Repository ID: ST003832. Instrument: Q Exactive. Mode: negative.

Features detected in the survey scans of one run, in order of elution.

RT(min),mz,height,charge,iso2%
1.56,673.487,6.8e4,1,-
1.56,916.575,6.2e4,1,-
1.56,791.538,5.8e4,-,-
1.56,834.591,5.5e4,-,-
1.56,739.518,5.0e4,-,-
1.56,88.063,4.6e4,-,-
1.56,313.079,4.2e4,-,-
1.57,369.981,2.0e5,1,3
1.57,698.564,1.2e5,1,-
1.57,699.502,8.2e4,-,-
1.58,845.583,1.6e5,-,-
1.58,227.202,1.5e5,-,-
1.58,447.136,1.3e5,1,-
1.58,241.218,7.1e4,1,-
1.58,269.249,6.8e4,-,-
1.58,388.157,6.4e4,-,-
1.58,898.625,5.6e4,1,-
1.58,832.613,5.4e4,1,-
1.58,700.535,5.2e4,-,-
1.58,390.241,4.4e4,-,-
1.61,778.567,1.6e5,-,-
1.61,850.618,7.4e4,-,-
1.61,832.577,7.4e4,1,-
1.61,805.586,4.3e4,-,-
1.62,671.468,6.2e4,-,-
1.63,860.618,1.3e5,-,-
1.63,790.532,1.1e5,-,-
1.63,528.274,9.1e4,1,-
1.65,239.060,1.2e5,-,-
1.66,269.140,1.9e5,1,-
1.66,223.029,6.4e4,-,-
1.68,763.568,4.6e5,1,15
1.68,861.621,7.0e4,-,-
1.68,616.475,6.0e4,-,-
1.68,700.506,5.1e4,-,-
1.76,334.096,1.9e5,-,-
1.76,584.359,1.1e5,-,-
1.76,294.180,6.4e4,-,-
1.76,761.554,5.6e4,-,-
1.78,165.041,2.5e5,-,-
1.81,289.102,2.4e5,-,-
1.88,556.328,5.4e4,-,-
1.93,744.560,2.3e5,-,-
2.01,205.160,1.1e5,-,-
2.03,834.628,4.9e4,-,-
2.06,172.143,7.1e4,-,-
2.08,728.565,4.7e4,-,-
2.11,465.107,1.9e5,1,-
2.11,194.045,5.9e4,-,-
2.13,243.180,8.0e4,-,-
2.16,745.563,1.0e5,-,-
2.16,185.155,8.5e4,-,-
2.16,335.088,5.2e4,-,-
2.16,498.290,4.6e4,-,-
2.21,242.177,5.8e5,-,-
2.29,345.534,1.1e5,-,-
2.31,480.106,1.2e5,-,-
2.31,228.161,5.8e4,-,-
2.33,345.032,2.5e5,-,-
2.38,481.102,4.5e5,-,-
2.38,420.084,2.3e5,-,-
2.38,453.108,1.6e5,1,5
2.38,452.110,4.4e4,-,-
2.39,404.090,1.6e5,-,-
2.39,163.077,4.3e4,-,-
2.47,129.056,4.1e5,1,-
2.47,144.111,5.4e4,-,-
2.47,183.103,4.6e4,-,-
2.52,137.025,6.2e4,-,-
2.54,198.955,9.1e4,-,-
2.54,483.088,8.9e4,-,-
2.57,130.096,4.5e4,-,-
2.62,129.092,5.8e5,-,-
2.62,433.081,7.9e4,-,-
2.64,258.922,9.7e4,-,-
2.64,192.067,1.9e5,-,-
2.64,989.232,1.8e5,1,-
2.64,988.235,9.9e4,-,-
2.64,483.154,9.7e4,-,-
2.64,927.193,8.7e4,1,-
2.66,509.113,8.5e4,-,-
2.67,587.092,2.6e5,1,-
2.67,449.076,1.4e5,1,-
2.67,586.096,1.3e5,-,-
2.67,911.199,8.5e4,1,-
2.67,508.118,5.5e4,-,-
2.67,567.101,5.2e4,-,-
2.67,272.042,5.1e4,-,-
2.67,926.195,4.5e4,-,-
2.67,483.397,4.3e4,-,-
2.69,468.090,1.2e5,-,-
2.72,248.021,5.4e5,2,-
2.72,505.099,1.3e5,1,-
2.72,473.073,1.0e5,-,-
2.72,254.698,4.9e4,-,-
2.72,249.019,4.5e4,2,-
2.74,483.147,8.2e4,-,-
2.74,259.533,7.5e4,-,-
2.74,103.004,4.7e4,-,-
2.77,204.052,4.3e5,1,-
2.77,91.022,2.8e5,-,-
2.77,172.958,1.2e5,-,-
2.77,957.206,1.1e5,1,-
2.77,116.080,5.5e4,-,-
2.77,102.020,5.2e4,-,-
2.80,190.055,2.5e5,1,-
2.80,956.209,4.4e4,-,-
2.81,259.032,2.0e5,-,-
2.81,466.089,1.6e5,-,-
2.81,394.105,5.9e4,-,-
2.81,448.079,4.6e4,-,-
2.82,101.061,2.9e5,-,-
2.82,84.017,2.3e5,-,-
2.82,284.032,7.5e4,-,-
2.82,125.036,5.3e4,-,-
2.85,186.041,6.4e4,-,-
2.85,103.004,5.2e4,-,-
2.87,98.949,1.2e5,-,-
2.90,130.931,5.0e5,-,-
2.92,390.074,1.5e5,-,-
2.92,420.069,7.8e4,-,-
2.92,929.208,1.9e5,-,-
2.92,206.039,1.1e5,-,-
2.92,143.035,1.1e5,-,-
2.92,928.212,7.5e4,-,-
2.92,122.033,5.3e4,-,-
2.92,868.192,5.1e4,-,-
2.92,231.032,4.7e4,-,-
2.95,161.046,5.4e5,1,-
2.95,131.035,1.8e5,-,-
2.95,869.189,1.1e5,-,-
2.95,897.183,1.1e5,1,-
2.95,309.010,8.6e4,-,-
2.95,915.193,6.7e4,-,-
2.95,154.015,5.9e4,-,-
2.95,134.048,5.7e4,-,-
2.95,527.069,4.7e4,-,-
2.97,439.091,8.5e4,1,-
2.97,283.802,1.1e5,-,-
2.97,292.768,1.0e5,-,-
2.97,445.078,8.0e4,-,-
2.97,184.026,4.6e4,-,-
2.99,353.050,1.3e5,-,-
2.99,418.069,1.2e5,-,-
2.99,367.089,1.0e5,-,-
3.00,207.866,7.4e4,-,-
3.02,196.867,6.1e5,-,-
3.02,123.902,6.0e5,-,-
3.02,419.065,5.6e5,-,-
3.02,212.835,4.9e5,-,-
3.02,214.833,4.8e5,-,-
3.02,203.869,3.9e5,-,-
3.02,223.799,3.8e5,-,-
3.02,203.835,2.8e5,-,-
3.02,205.833,2.8e5,-,-
3.02,221.801,2.5e5,-,-
3.02,125.900,2.2e5,-,-
3.02,225.796,2.0e5,-,-
3.02,135.945,2.0e5,-,-
3.02,107.934,1.8e5,-,-
3.02,294.766,1.7e5,-,-
3.02,303.766,1.0e5,-,-
3.02,434.064,9.8e4,-,-
3.02,72.009,8.3e4,-,-
3.02,930.211,8.2e4,-,-
3.02,312.732,8.1e4,-,-
3.02,305.764,7.8e4,-,-
3.02,418.081,7.1e4,-,-
3.02,337.907,6.6e4,-,-
3.02,896.186,6.5e4,-,-
3.02,301.768,6.0e4,-,-
3.02,294.801,6.0e4,-,-
3.02,383.699,5.7e4,-,-
3.02,257.031,5.7e4,-,-
3.02,227.794,5.5e4,-,-
3.02,975.215,5.5e4,-,-
3.02,870.192,5.0e4,-,-
3.04,296.764,9.7e4,-,-
3.04,235.859,4.5e4,-,-
3.05,205.868,3.6e5,-,-
3.05,219.864,3.3e5,-,-
3.05,285.800,1.4e5,-,-
3.05,207.831,1.0e5,-,-
3.05,127.898,9.0e4,-,-
3.05,223.861,6.3e4,-,-
3.05,148.925,5.3e4,-,-
3.05,188.029,4.2e4,-,-
3.07,221.863,2.7e5,-,-
3.07,105.936,4.1e5,-,-
3.07,435.060,3.6e5,-,-
3.07,216.831,1.9e5,-,-
3.07,115.004,1.9e5,-,-
3.07,103.004,1.8e5,-,-
3.07,198.866,1.5e5,-,-
3.07,134.865,1.4e5,-,-
3.07,174.041,1.2e5,-,-
3.07,146.926,1.1e5,-,-
3.07,287.798,7.5e4,-,-
3.07,183.030,5.1e4,-,-
3.07,176.039,5.0e4,-,-
